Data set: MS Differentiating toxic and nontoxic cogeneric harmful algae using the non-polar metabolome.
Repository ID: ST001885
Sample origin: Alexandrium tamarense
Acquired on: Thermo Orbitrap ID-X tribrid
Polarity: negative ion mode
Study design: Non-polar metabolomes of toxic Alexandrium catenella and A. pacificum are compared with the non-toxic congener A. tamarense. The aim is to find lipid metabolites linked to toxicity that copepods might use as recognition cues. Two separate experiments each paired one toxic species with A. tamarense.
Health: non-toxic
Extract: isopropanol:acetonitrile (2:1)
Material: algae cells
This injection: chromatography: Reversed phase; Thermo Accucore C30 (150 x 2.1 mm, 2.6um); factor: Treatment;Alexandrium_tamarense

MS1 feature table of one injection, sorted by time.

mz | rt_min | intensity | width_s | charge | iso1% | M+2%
619.019 | 2.32 | 8.7e4 | 4 | - | - | -
906.559 | 2.32 | 8.3e4 | 4 | - | - | -
495.029 | 2.32 | 8.0e4 | 9 | - | - | -
591.357 | 2.33 | 3.9e5 | 3 | 1 | 45 | -
783.457 | 2.33 | 3.3e5 | 5 | 1 | 43 | -
889.499 | 2.33 | 3.1e5 | 9 | - | - | -
231.932 | 2.33 | 2.7e5 | 4 | - | - | -
439.284 | 2.33 | 1.9e5 | 3 | - | - | -
952.616 | 2.33 | 1.8e5 | 3 | 1 | 63 | -
512.360 | 2.33 | 1.6e5 | 4 | - | - | -
753.458 | 2.33 | 1.4e5 | 12 | - | - | -
411.210 | 2.33 | 1.3e5 | 3 | - | - | -
363.209 | 2.33 | 1.3e5 | 2 | - | - | -
718.475 | 2.33 | 1.2e5 | 5 | - | - | -
387.026 | 2.33 | 1.1e5 | 26 | - | - | -
337.029 | 2.33 | 9.8e4 | 8 | - | - | -
415.021 | 2.33 | 9.1e4 | 7 | - | - | -
180.989 | 2.33 | 8.5e4 | 12 | - | - | -
1014.653 | 2.33 | 8.1e4 | 3 | - | - | -
882.538 | 2.33 | 8.0e4 | 2 | - | - | -
601.029 | 2.33 | 7.9e4 | 11 | - | - | -
787.477 | 2.34 | 2.9e5 | 3 | 1 | 32 | -
411.359 | 2.34 | 1.8e5 | 3 | - | - | -
818.434 | 2.34 | 1.6e5 | 8 | - | - | -
567.088 | 2.34 | 1.4e5 | 2 | - | - | -
439.380 | 2.34 | 1.4e5 | 8 | - | - | -
626.336 | 2.34 | 1.3e5 | 5 | - | - | -
192.989 | 2.34 | 1.2e5 | 39 | - | - | -
419.302 | 2.34 | 1.1e5 | 3 | - | - | -
502.331 | 2.34 | 1.1e5 | 4 | - | - | -
455.317 | 2.34 | 9.0e4 | 3 | - | - | -
890.564 | 2.35 | 3.1e5 | 11 | - | - | -
291.008 | 2.35 | 1.4e5 | 13 | - | - | -
987.496 | 2.35 | 1.2e5 | 4 | - | - | -
873.491 | 2.35 | 8.2e4 | 3 | - | - | -
715.405 | 2.35 | 7.7e4 | 3 | - | - | -
351.008 | 2.35 | 8.2e4 | 9 | - | - | -
940.580 | 2.36 | 4.7e5 | 3 | 1 | 67 | -
861.420 | 2.36 | 1.4e5 | 8 | - | - | -
915.577 | 2.37 | 4.6e5 | 3 | 1 | 58 | 43
915.558 | 2.37 | 4.4e5 | 3 | 1 | 74 | -
844.500 | 2.37 | 3.4e5 | 5 | 1 | 58 | -
377.268 | 2.37 | 2.8e5 | 7 | - | - | -
894.596 | 2.37 | 1.7e5 | 4 | - | - | -
623.178 | 2.37 | 1.5e5 | 4 | 1 | 62 | -
404.270 | 2.37 | 1.2e5 | 11 | - | - | -
854.564 | 2.37 | 1.2e5 | 5 | 1 | 64 | -
402.271 | 2.37 | 1.1e5 | 8 | - | - | -
952.039 | 2.37 | 1.1e5 | 5 | - | - | -
869.538 | 2.37 | 1.0e5 | 4 | - | - | -
700.446 | 2.37 | 1.0e5 | 7 | - | - | -
986.622 | 2.37 | 9.8e4 | 11 | 1 | 67 | -
967.161 | 2.37 | 8.8e4 | 2 | - | - | -
733.358 | 2.38 | 4.1e5 | 3 | 1 | 29 | -
349.241 | 2.38 | 3.5e5 | 3 | - | - | -
561.250 | 2.38 | 1.9e5 | 3 | - | - | -
173.436 | 2.38 | 1.9e5 | 19 | - | - | -
757.435 | 2.38 | 1.5e5 | 8 | 1 | 72 | 66
797.353 | 2.38 | 1.5e5 | 3 | - | - | -
854.528 | 2.38 | 1.1e5 | 4 | - | - | -
376.271 | 2.38 | 1.1e5 | 5 | - | - | -
428.270 | 2.38 | 9.9e4 | 8 | - | - | -
840.475 | 2.38 | 8.7e4 | 2 | - | - | -
353.142 | 2.38 | 8.3e4 | 3 | - | - | -
653.427 | 2.38 | 8.3e4 | 17 | - | - | -
687.393 | 2.39 | 4.5e5 | 3 | 1 | 31 | -
859.452 | 2.39 | 3.8e5 | 3 | 1 | 45 | 29
997.810 | 2.39 | 3.6e5 | 3 | 1 | 69 | -
421.275 | 2.39 | 3.4e5 | 4 | - | - | -
785.426 | 2.39 | 2.9e5 | 4 | - | - | -
156.981 | 2.39 | 2.9e5 | 8 | - | - | -
905.531 | 2.39 | 2.8e5 | 13 | - | - | -
784.427 | 2.39 | 2.7e5 | 4 | - | - | -
831.457 | 2.39 | 2.2e5 | 4 | - | - | -
783.490 | 2.39 | 2.2e5 | 3 | 1 | 55 | -
951.494 | 2.39 | 2.1e5 | 3 | 1 | 57 | -
443.302 | 2.39 | 1.9e5 | 2 | - | - | -
891.567 | 2.39 | 1.9e5 | 7 | - | - | -
751.443 | 2.39 | 1.7e5 | 4 | - | - | -
851.564 | 2.39 | 1.6e5 | 3 | - | - | -
465.335 | 2.39 | 1.6e5 | 3 | - | - | -
895.510 | 2.39 | 1.5e5 | 9 | - | - | -
473.307 | 2.39 | 1.4e5 | 7 | - | - | -
890.502 | 2.39 | 1.3e5 | 10 | - | - | -
861.500 | 2.39 | 1.2e5 | 4 | - | - | -
743.403 | 2.39 | 1.1e5 | 3 | - | - | -
455.411 | 2.39 | 1.1e5 | 3 | - | - | -
423.291 | 2.39 | 1.1e5 | 4 | - | - | -
910.536 | 2.39 | 9.7e4 | 4 | - | - | -
411.348 | 2.39 | 8.7e4 | 4 | - | - | -
851.462 | 2.39 | 7.7e4 | 3 | - | - | -
939.536 | 2.40 | 5.1e5 | 3 | 1 | 48 | -
876.584 | 2.40 | 4.7e5 | 4 | 1 | 54 | 28
430.195 | 2.40 | 4.3e5 | 4 | 1 | 32 | -
869.473 | 2.40 | 4.2e5 | 3 | 1 | 51 | -
457.333 | 2.40 | 4.1e5 | 3 | - | - | -
380.280 | 2.40 | 3.5e5 | 3 | 1 | 35 | -
427.201 | 2.40 | 3.4e5 | 4 | - | - | -
297.244 | 2.40 | 3.3e5 | 3 | - | - | -
431.332 | 2.40 | 2.9e5 | 3 | - | - | -
